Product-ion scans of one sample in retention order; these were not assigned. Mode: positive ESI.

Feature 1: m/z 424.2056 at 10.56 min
103.0496,8
115.0544,8
117.0691,23
127.0560,4
143.0659,4
144.0843,100
145.0809,15
160.0736,7
162.0965,4
201.1022,4
203.1354,4
225.0941,5
282.1020,6
305.1956,4
322.1096,4
333.1292,4
361.1813,5
365.0614,4
404.2668,9
405.2537,5
407.1911,5
422.2049,12

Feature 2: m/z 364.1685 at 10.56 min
103.0546,6
105.0718,60
115.0592,6
117.0694,18
118.0685,7
130.0643,13
131.0722,3
143.0768,5
144.0846,100
203.1208,3
362.1401,4

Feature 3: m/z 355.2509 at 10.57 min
117.0724,4
130.0723,15
144.0962,3
271.1800,100
272.1817,21
337.2408,4
338.0630,6

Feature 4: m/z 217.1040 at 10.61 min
89.0360,7
91.0494,14
103.0542,50
104.0541,17
105.0750,8
114.0263,4
115.0556,100
116.0569,8
117.0623,27
127.0664,3
128.0480,14
129.0557,3
130.0674,38
131.0610,6
132.0547,7
142.0738,6
143.0697,12
144.0848,27
155.0685,4
156.0515,3
158.0670,13

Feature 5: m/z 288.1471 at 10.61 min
92.0705,14
93.0410,18
95.0883,18
103.0538,18
105.0420,17
115.0576,63
117.0728,100
118.0685,41
121.0302,48
129.0699,41
130.0791,15
132.0617,29
143.0744,32
144.0828,65
149.0922,13
257.0977,15
258.0771,17
259.1231,27
260.0998,83
269.0408,14
271.1285,29
273.1482,18

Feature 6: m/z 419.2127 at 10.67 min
103.0566,27
115.0518,29
130.0677,100
144.0833,89
146.0688,34
158.0647,34
271.1096,54
272.1124,48
289.1131,31
301.1281,46
327.1143,41
331.1155,88
342.1653,47
343.1614,36
359.1626,26
360.1748,81
361.1636,39
378.1702,28
385.1642,34
401.2184,52
402.2034,32
417.1740,29

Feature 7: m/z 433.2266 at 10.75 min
105.0751,3
115.0547,3
117.0695,4
129.0698,4
130.0642,4
144.0852,43
145.0777,4
187.1276,9
272.1282,5
278.1020,4
288.1148,8
290.1487,15
293.1344,3
297.0972,3
302.1650,3
356.1263,3
359.1679,3
415.2006,7
416.2058,3
417.2080,3
431.1800,5
433.2239,100

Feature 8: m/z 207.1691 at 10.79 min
92.0444,37
95.0576,21
102.0725,9
103.0520,100
104.0781,33
105.0735,47
106.0630,25
107.0609,23
108.0705,24
114.0585,60
116.0561,57
117.0637,46
119.0629,49
125.0152,17
129.0776,23
130.0570,61
131.0595,25
132.0518,15
142.9639,11
143.0803,9
144.0424,8
151.1434,20

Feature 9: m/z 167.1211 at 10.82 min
94.0625,44
95.0584,49
96.0454,5
99.0704,8
104.0615,12
105.0662,57
106.0794,64
107.0718,34
107.9913,4
108.1032,13
109.0161,10
109.0848,100
110.0834,23
110.9490,4
111.0611,13
112.0631,11
125.0911,14
138.0829,85
139.0802,12
139.9354,5

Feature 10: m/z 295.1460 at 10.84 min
94.0479,21
96.0458,34
103.0544,21
105.0811,22
107.1004,16
108.0336,15
112.0380,16
119.0538,16
121.0665,18
122.1127,18
123.0848,15
124.0430,17
129.0679,16
130.0698,100
134.0405,19
140.0801,16
142.0595,18
253.1436,74
265.0585,16
277.1183,32
279.1508,29
293.1410,52

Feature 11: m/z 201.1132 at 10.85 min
91.0510,14
95.0582,3
103.0540,5
115.0553,86
116.0604,15
117.0628,62
118.0636,3
127.0540,6
128.0541,5
129.0541,3
142.0678,5
143.0762,33
144.0842,100
155.0659,5

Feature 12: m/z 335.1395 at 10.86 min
105.0789,46
106.0776,12
120.0419,10
262.0985,12
265.0887,9
272.0083,10
277.0864,20
279.1008,10
282.0991,10
285.1236,12
287.1084,14
291.1089,13
291.2505,10
304.0066,11
305.1926,9
306.2434,9
315.1368,22
318.1369,14
319.1454,24
333.0849,18
333.2208,15
335.1425,100

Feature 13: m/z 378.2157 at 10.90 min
103.0514,10
105.0709,94
130.0671,8
148.1165,7
270.1114,6
271.1096,7
272.1131,6
285.1161,11
287.1281,47
288.1366,7
289.1178,11
299.1334,13
301.1635,9
313.1426,33
314.1561,9
318.1309,7
331.1551,41
332.1551,6
343.1643,100
344.1684,15
360.1625,7
376.1369,6

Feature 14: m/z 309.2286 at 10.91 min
103.0483,70
105.0689,100
110.0567,42
112.0604,32
114.0569,78
115.0548,43
120.0402,47
120.0938,32
136.0576,45
261.0898,33
269.1168,35
273.1724,47
283.1334,47
285.0998,34
290.0849,34
290.2150,45
291.1537,45
292.1190,60
293.1425,71
306.1211,32
307.1213,81
307.2106,78

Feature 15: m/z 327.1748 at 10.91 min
103.0556,21
105.0705,100
106.0746,17
108.0415,8
111.0473,5
117.0983,5
122.0976,9
135.0921,5
265.1045,5
268.1279,5
277.0946,24
278.1013,27
279.0988,11
281.1138,7
293.1284,7
297.1188,5
299.1108,5
309.1183,5
309.2219,15
310.1209,6
311.1388,15
325.1569,21

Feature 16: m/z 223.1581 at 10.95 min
89.0510,35
98.0710,39
103.0519,32
105.0702,39
106.0701,39
107.0465,26
108.0763,30
109.0759,28
111.0493,50
115.0546,60
116.0575,100
117.0664,68
118.1151,27
119.0735,34
120.0630,27
121.0730,34
124.0817,29
131.0643,25
133.0446,36
135.1409,27
145.0831,36
195.1445,26

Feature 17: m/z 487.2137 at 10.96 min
117.0709,3
131.0786,5
144.0827,5
270.1279,3
287.1025,4
329.1226,6
330.1267,4
344.1419,100
345.1436,20
485.2243,6
487.2168,81

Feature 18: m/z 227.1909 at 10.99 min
86.0911,15
91.0519,4
94.0678,4
95.0688,5
96.0734,8
97.0707,6
98.0943,35
105.0692,5
107.0559,4
108.0830,4
109.0940,6
110.0965,4
112.1180,3
113.0324,19
114.0927,100
115.0841,10
115.9809,3
123.0892,5
126.0930,6
154.1628,27
155.0730,4
199.1836,4

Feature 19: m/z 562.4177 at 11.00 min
98.0950,8
398.3476,4
399.3503,3
400.3687,3
560.3994,61
562.4141,100

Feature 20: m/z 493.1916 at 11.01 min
91.0524,5
128.0497,5
130.0694,5
271.1408,12
273.1255,5
275.0835,100
276.0880,10
278.1092,6
283.1185,6
291.1292,5
292.1065,7
293.1141,6
297.1078,7
306.0955,6
314.1422,8
356.1438,8
417.1739,8
418.1433,6
434.1502,17
477.1915,7
491.2182,10
493.1887,96

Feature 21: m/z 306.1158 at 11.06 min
91.0477,1
106.0769,2
115.0569,2
116.0539,2
128.0583,2
130.0638,3
144.0848,3
154.0801,2
169.0951,1
246.1003,1
268.1617,1
271.1442,24
272.1493,7
273.1418,1
274.0881,12
275.0911,2
276.0916,2
288.1264,3
289.1332,2
290.1013,1
304.1745,2
306.1133,100

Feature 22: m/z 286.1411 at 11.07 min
91.0538,4
103.0501,9
111.9819,3
115.0518,13
116.0594,7
117.0649,12
129.0672,5
129.9936,4
130.0701,17
142.0673,4
143.0750,6
144.0810,7
156.0839,6
255.0898,4
256.1051,6
268.1086,4
269.1275,12
270.1256,7
271.1328,6
282.1024,10
283.1064,5
284.1201,100

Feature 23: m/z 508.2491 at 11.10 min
103.0489,19
271.1344,17
274.0927,17
283.1277,16
284.1225,45
285.1270,16
287.1402,47
300.1766,17
302.1473,49
303.1473,25
305.1113,22
306.1074,28
309.1142,23
331.1942,22
337.1118,17
418.1826,100
419.1776,40
446.2207,21
447.2264,37
476.1863,17
490.2297,24
506.2405,33

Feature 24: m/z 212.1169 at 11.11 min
91.0496,17
95.0100,11
97.0832,15
98.0579,100
101.9910,12
103.0559,18
105.0620,20
107.0653,21
109.0879,18
111.0626,15
111.1232,11
114.0256,15
114.0895,36
115.0513,27
116.0574,21
119.0820,14
124.0732,14
125.0377,12
126.0499,14
129.0912,14
138.1225,22
153.0730,16

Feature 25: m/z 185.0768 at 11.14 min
88.0217,6
89.0336,4
91.0477,4
95.0221,4
102.0370,7
103.0587,24
104.0614,15
105.0706,4
113.0391,100
114.0376,38
115.0523,27
116.0585,8
121.1091,5
130.0658,52
131.0482,6
139.0444,7
140.0528,40
141.0503,10
157.0943,4
167.0534,5
169.0836,5
185.0752,20

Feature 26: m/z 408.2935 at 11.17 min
105.0687,4
107.0574,2
114.0520,3
116.0550,3
120.0832,6
144.0910,2
258.1114,2
274.1216,3
276.0851,3
277.1295,4
315.1277,2
318.1253,2
324.1031,2
330.1388,2
336.1432,4
351.1887,3
364.1566,2
390.1801,3
392.1666,3
393.2000,2
406.2612,4
408.2925,100

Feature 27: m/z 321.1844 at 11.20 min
93.0556,5
104.0560,4
106.0666,5
114.0565,100
115.0581,9
117.0641,13
118.0671,13
120.0529,5
130.0663,30
131.0709,20
132.0755,5
143.0736,34
144.0822,16
146.0698,33
147.0718,7
158.1022,38
164.1120,11
218.1252,4
259.1499,7
277.1554,70
278.1582,16
321.1837,6

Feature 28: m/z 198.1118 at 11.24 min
91.0620,4
92.0174,3
95.0829,4
98.0594,5
102.0409,14
103.0553,100
104.0531,37
105.0731,4
110.0140,4
115.0532,14
116.0449,4
119.0762,5
121.0846,4
122.0007,4
124.1171,4
125.0127,4
128.0515,5
129.0552,7
130.0561,8
144.0799,6
155.0827,5
171.1005,7

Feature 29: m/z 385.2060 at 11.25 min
103.0643,2
117.0681,5
132.0829,2
143.0793,2
144.0826,17
256.0976,2
283.1153,4
287.1249,4
296.1372,3
298.1145,2
305.1334,3
306.1104,2
309.1187,5
311.1130,3
323.1208,3
325.1302,14
365.1400,3
367.1558,3
368.1377,3
369.1704,2
383.2068,9
385.2033,100

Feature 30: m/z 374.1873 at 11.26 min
117.0683,4
130.0696,8
144.0844,8
256.1020,6
268.1005,6
269.1072,5
281.1063,10
282.1177,13
283.1242,48
284.1298,8
356.1804,100
357.1832,23
374.1832,3

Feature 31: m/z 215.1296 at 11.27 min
93.0363,7
95.0641,6
103.0535,6
104.0510,4
105.0647,5
107.0535,100
108.0681,23
109.0734,20
110.0730,6
114.0576,6
115.0501,10
117.0647,6
119.0515,4
129.0484,5
130.0680,5
131.0681,4
144.0823,3
172.0815,4

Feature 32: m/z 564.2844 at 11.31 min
284.1422,52
286.1233,11
302.1050,11
334.1279,10
340.1644,11
349.0934,12
355.1326,10
359.1176,13
361.1385,10
365.1385,11
473.2212,20
474.2267,9
500.2358,26
503.2265,11
532.2646,100
533.2642,41
534.2739,10
547.2266,9
549.2085,17
561.4021,12
562.3008,17
562.3940,20

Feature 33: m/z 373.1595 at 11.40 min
104.0510,5
105.0689,9
130.0682,31
144.0774,4
282.1259,8
283.1246,10
287.1147,4
314.1161,4
327.1389,26
328.1472,6
329.1472,4
353.1357,5
355.1417,100
356.1581,35
357.1620,5
371.1658,5
373.1552,37

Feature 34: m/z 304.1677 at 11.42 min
94.0595,34
97.0833,28
104.0514,30
105.0662,54
113.1134,75
115.0655,24
116.0593,26
117.0668,41
118.1084,25
120.0497,100
130.0581,60
132.0710,30
146.0676,47
256.0818,34
269.1101,31
270.1256,25
271.1389,30
285.1468,64
286.1860,24
287.1240,51
288.1355,25
302.1621,45

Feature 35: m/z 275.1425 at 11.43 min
105.0623,5
115.0577,7
116.0586,5
117.0588,6
130.0645,8
132.0729,7
143.0713,4
255.0902,7
256.0905,10
271.0849,13
272.0856,9
273.1038,100

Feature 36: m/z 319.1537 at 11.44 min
103.0522,6
105.0461,24
106.0551,4
111.9841,4
132.0618,5
143.0808,4
144.0763,4
257.0725,12
260.1145,7
272.1523,6
273.1348,100
274.1373,13
275.0836,46
277.1481,4
282.1089,5
284.1319,4
292.1996,6
299.1632,6
300.1392,9
301.1513,13
303.1257,5
317.1969,7

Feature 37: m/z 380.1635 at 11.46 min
106.0654,4
114.0535,11
115.0487,4
118.0651,5
128.0517,7
130.0656,11
132.0468,4
146.0681,11
268.1227,6
286.1472,6
291.1141,7
292.1143,4
301.1470,3
303.1130,100
304.1179,26
321.1332,9
327.1715,26
328.1837,6
345.1783,4
361.1151,3
363.1579,4

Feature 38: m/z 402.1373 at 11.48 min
130.0635,21
144.0876,21
268.0998,23
269.0964,52
273.0933,27
277.1008,28
278.1132,25
284.1176,25
311.1062,25
313.1028,67
315.1125,23
325.1034,62
331.1041,21
342.1051,24
343.1088,100
367.2431,28
383.1855,21
385.2087,47
386.0624,27
387.1117,22
400.1883,48
400.3165,38

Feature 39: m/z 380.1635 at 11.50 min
97.0616,3
103.0433,4
106.0651,4
114.0562,13
118.0627,5
128.0541,8
130.0622,10
146.0639,16
291.1177,14
292.1150,4
303.1124,100
304.1148,20
321.1494,4
327.1674,9
345.1760,4
362.1455,5
363.1664,4

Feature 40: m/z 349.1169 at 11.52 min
91.0520,24
103.0592,18
107.0559,16
120.0818,33
130.0657,27
259.0974,37
261.1592,43
268.0948,21
274.1433,100
287.1360,19
288.1283,24
293.2166,20
295.1816,23
303.1183,26
306.1044,19
315.1288,30
321.1098,29
330.1604,17
332.1379,25
333.1828,77
334.0971,22
335.1188,17

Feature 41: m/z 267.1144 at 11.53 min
89.0356,26
91.0507,83
95.0633,37
97.0604,22
103.0471,38
104.0500,46
105.0720,90
107.0808,100
107.9065,5
109.0593,46
110.0668,36
117.9664,8
118.0595,6
120.0715,7
121.0982,37
125.0862,41
130.0763,73
135.0363,36
161.1374,35
165.0765,34
249.0977,45
265.1280,45

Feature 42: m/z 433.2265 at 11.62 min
106.0684,15
111.0534,90
121.0697,60
130.0670,100
132.0779,25
144.0823,49
270.0974,16
271.1140,16
283.1178,15
285.1241,17
287.0536,22
298.1196,17
318.1672,20
344.1810,42
346.1509,28
358.1479,26
372.1617,20
375.1934,20
404.1392,15
416.1532,23
431.1895,29
431.3353,64

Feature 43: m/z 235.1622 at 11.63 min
91.0508,11
92.0497,7
93.0506,9
94.0646,18
100.0414,11
102.0453,10
103.0540,56
104.0536,17
105.0446,6
106.0668,58
117.0517,4
118.0696,19
119.0604,10
120.0691,11
130.0669,100
131.0680,17
132.0681,4
136.0819,10
137.0789,3
142.0898,20
148.0808,63

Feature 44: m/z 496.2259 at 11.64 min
269.1115,4
271.1166,8
272.1205,3
282.1110,7
283.1242,22
284.1140,4
294.1137,34
295.1214,13
342.1639,100
343.1651,30
344.1810,6
384.1508,4
476.2041,3
494.1881,6
496.2323,39

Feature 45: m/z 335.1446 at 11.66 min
103.0543,18
105.0696,5
107.0469,3
115.0516,6
118.0649,4
120.0771,6
121.0355,8
128.0481,4
130.0675,100
131.0687,10
132.0755,8
144.0856,3
159.0621,3
274.1409,10
275.1209,15
276.1133,13
277.1080,4
293.1375,8
294.1229,3
301.1527,5
317.1434,6
333.2043,6

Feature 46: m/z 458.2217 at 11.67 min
108.0467,12
115.0562,11
125.0676,11
130.0728,16
256.1105,39
257.1211,17
258.0999,14
285.1079,17
288.1205,11
302.1022,16
309.1261,16
396.1770,11
397.1744,12
398.1548,36
399.1714,24
400.1692,20
415.1894,12
423.1656,23
441.1874,100
442.1963,17
456.1837,36
456.2925,18

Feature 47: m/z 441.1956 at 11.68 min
130.0656,100
277.0800,71
278.1036,58
280.1074,63
288.1128,81
301.1411,88
307.1039,66
309.1385,58
336.1387,93
351.1341,62
354.1677,51
356.1385,57
384.1499,82
396.2466,88
397.1354,53
397.2633,51
404.2890,58
407.1653,82
412.1457,58
424.1925,82
439.1283,67
439.2233,97

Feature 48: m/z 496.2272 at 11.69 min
130.0687,3
144.0846,3
266.1194,3
269.1080,7
271.1250,11
282.1133,5
283.1208,26
284.1301,6
294.1151,34
295.1201,5
342.1622,100
343.1658,26
344.1631,3
496.2276,35

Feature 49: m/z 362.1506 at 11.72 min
95.0859,3
97.0625,3
130.0660,23
131.0695,3
257.1005,5
261.1025,6
268.1277,3
285.1054,4
291.1124,8
302.1323,4
303.1140,100
304.1156,16
327.1723,6
333.1245,5
343.1346,3
360.1628,5
362.1473,20

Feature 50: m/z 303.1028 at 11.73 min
91.0479,34
94.0300,6
95.0428,3
97.0624,4
105.0573,5
107.0530,6
112.0406,30
117.0753,4
119.0489,31
136.0770,15
140.0392,5
255.1054,5
257.0926,100
258.0969,16
259.1101,5
265.1216,5
275.1260,12
278.9817,3
285.1548,3
287.1133,6
287.2286,4
301.1651,5

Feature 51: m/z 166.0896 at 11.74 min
103.0558,24
104.0503,15
105.0700,100
106.0700,33
107.0756,13
109.0753,3
122.0999,3
134.0629,15
150.0590,9
151.0680,21
152.0709,7

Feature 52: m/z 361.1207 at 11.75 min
130.0659,46
131.0750,8
257.1077,7
268.1346,8
286.1216,7
289.1675,9
290.1142,6
291.1859,11
296.1299,6
300.1139,6
301.1445,8
303.1151,100
304.1296,11
310.2073,6
317.0846,7
325.2106,6
327.1737,18
333.1211,7
342.1582,9
343.1425,7
344.1696,7
361.1239,97

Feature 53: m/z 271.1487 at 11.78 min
91.0508,37
103.0484,44
105.0484,26
107.0489,32
110.0620,26
115.0537,65
116.0615,27
117.0686,44
128.0636,21
129.0519,19
130.0621,100
131.0628,21
142.0677,18
143.0707,20
144.0908,20
155.0635,26
168.0914,20
169.0992,16
196.0809,30
255.0851,42
256.0851,16
269.1015,22

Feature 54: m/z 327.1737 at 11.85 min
103.0546,11
105.0700,100
106.0737,13
115.0550,13
124.0453,14
130.0641,17
265.0853,15
265.1766,10
266.0897,18
267.0909,14
268.1280,79
269.1429,15
270.1483,15
273.1744,10
275.1860,13
283.0791,11
284.1693,12
285.1420,16
287.1277,10
296.1269,17
311.1514,11
325.0933,16

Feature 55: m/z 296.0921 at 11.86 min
95.0454,21
98.0643,2
103.0514,2
105.0703,3
107.0630,3
110.0582,3
115.0513,3
128.0483,2
129.0633,3
130.0661,9
133.0478,2
144.0362,2
155.0769,2
158.1038,2
167.0662,2
268.0986,13
269.1011,8
277.0992,18
278.1116,9
279.1242,2
294.1806,2
296.0914,100

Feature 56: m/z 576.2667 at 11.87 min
271.1224,7
281.1220,4
282.1103,4
283.1083,3
285.1082,6
286.1140,6
287.1164,8
299.1200,30
300.1186,8
340.1299,4
358.1581,100
359.1605,27
360.1650,7
370.1486,3
373.1822,4
374.1567,9
375.1414,4
442.1658,4
558.2627,12
559.2570,4
561.2107,3
574.2070,4

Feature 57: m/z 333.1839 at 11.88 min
101.0572,56
105.0686,23
106.0666,10
115.0496,29
117.0576,12
130.0612,19
144.0826,9
261.1247,9
262.1391,10
269.1031,11
271.1460,13
272.1588,10
274.1431,100
275.1570,24
276.1669,10
277.1247,10
285.0880,9
289.1201,23
314.1350,10
316.2340,14
331.1710,19
333.1843,62

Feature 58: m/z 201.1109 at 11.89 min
89.0327,7
91.0514,22
102.0412,8
103.0554,8
104.0519,6
107.0575,7
115.0549,100
116.0624,12
117.0643,70
118.0553,6
120.0441,9
126.0435,6
127.0658,5
128.0566,7
129.0552,7
130.0703,6
132.0703,5
142.0735,5
143.0754,25
144.0844,77

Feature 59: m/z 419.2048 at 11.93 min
117.0597,28
144.0856,82
268.1529,33
269.1467,18
273.1291,17
283.1230,46
284.1347,37
285.1203,38
286.1437,55
299.1290,19
300.1358,18
301.1401,46
327.1105,20
342.1585,32
344.1335,16
348.1641,16
359.1908,51
360.1735,100
401.2026,82
402.2092,30
417.1629,27
419.2050,89

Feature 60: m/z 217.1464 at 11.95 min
91.0512,8
103.0529,3
115.0553,41
116.0588,11
117.0643,39
118.0663,6
127.0549,5
128.0550,4
142.0682,4
143.0760,26
144.0855,100
145.0865,16
155.0651,6

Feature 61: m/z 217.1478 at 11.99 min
89.0351,4
91.0514,22
103.0531,7
115.0558,87
116.0586,26
117.0646,84
118.0661,14
127.0550,12
128.0549,13
129.0550,7
142.0675,10
143.0762,72
144.0846,100
145.0858,37
155.0647,17

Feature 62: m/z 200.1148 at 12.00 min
90.0453,17
91.0485,12
95.0428,11
98.0943,11
101.0386,11
103.0546,24
104.0520,22
105.0669,12
109.0416,14
113.0495,13
115.0565,100
116.0638,33
116.9787,10
117.0680,58
127.0609,10
128.0428,20
130.0747,41
144.0857,13
145.0712,17
155.0671,13
166.0664,10
167.0819,21

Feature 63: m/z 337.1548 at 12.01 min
105.0765,6
108.0632,4
115.0635,3
139.0527,3
143.0744,5
144.0824,6
262.1184,3
263.0942,3
265.0901,3
266.1210,3
268.1700,3
277.1058,5
290.2141,3
292.1712,4
293.0799,3
303.1279,6
308.1574,3
319.1403,6
320.1220,3
321.1400,5
322.1559,5
337.1526,100

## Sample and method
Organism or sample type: Micromonospora craterilacus
Acquired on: micrOTOF-Q II
Study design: Marine bacterial isolates were grown in A1 liquid medium and extracted with ethyl acetate for molecular networking. The runs cover different isolates plus a medium control.
Preparation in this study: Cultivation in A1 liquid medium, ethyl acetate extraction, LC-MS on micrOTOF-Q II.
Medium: A1 liquid medium
Material: culture extract
Extract: ethyl acetate
Project: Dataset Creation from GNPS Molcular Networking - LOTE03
